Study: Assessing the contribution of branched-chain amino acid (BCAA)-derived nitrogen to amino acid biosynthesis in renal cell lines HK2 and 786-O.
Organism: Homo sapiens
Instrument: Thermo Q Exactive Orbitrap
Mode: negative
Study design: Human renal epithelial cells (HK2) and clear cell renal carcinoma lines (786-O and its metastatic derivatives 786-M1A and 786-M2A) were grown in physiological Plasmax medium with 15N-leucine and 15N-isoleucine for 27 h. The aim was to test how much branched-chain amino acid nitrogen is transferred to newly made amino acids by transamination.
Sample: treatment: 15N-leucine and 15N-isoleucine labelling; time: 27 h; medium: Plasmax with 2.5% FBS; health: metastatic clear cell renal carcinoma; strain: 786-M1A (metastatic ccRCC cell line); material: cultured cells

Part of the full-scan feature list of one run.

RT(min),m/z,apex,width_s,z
0.12,129.092,5.2e5,7,-
0.17,123.902,4.6e5,7,-
0.19,76.970,1.6e5,9,-
0.25,84.009,3.7e5,17,-
0.25,95.980,2.3e5,23,-
0.25,156.943,1.0e5,57,-
0.27,154.942,6.2e4,50,-
0.30,94.993,6.3e4,34,-
0.32,116.928,6.2e5,5,-
0.32,123.902,4.9e5,10,-
0.38,116.928,5.9e5,4,-
0.38,103.999,4.2e5,19,-
0.38,80.012,1.8e5,41,-
0.40,160.849,7.2e4,76,-
0.42,116.928,6.1e5,5,-
0.42,76.970,1.6e5,15,-
0.42,216.830,1.0e5,80,-
0.42,219.140,5.0e4,48,-
0.45,84.009,3.7e5,23,-
0.47,102.064,1.5e5,10,-
0.51,116.928,5.9e5,41,-
0.51,125.900,2.0e5,31,-
0.53,80.917,1.3e5,22,-
0.56,78.919,1.1e5,27,-
0.62,114.902,5.1e4,79,-
0.66,129.092,5.5e5,21,-
0.73,76.970,1.7e5,9,-
0.73,207.830,9.4e4,76,-
0.83,123.902,5.6e5,17,-
0.83,103.999,4.3e5,10,-
0.83,125.900,2.1e5,39,-
0.83,203.834,2.0e5,78,-
0.83,96.977,1.8e5,84,-
0.86,95.980,2.6e5,32,-
0.88,332.859,5.1e4,72,-
0.94,222.764,8.9e4,75,-
0.99,123.902,5.8e5,13,-
0.99,103.999,4.3e5,12,-
0.99,107.934,3.7e5,85,-
1.05,84.009,3.8e5,10,-
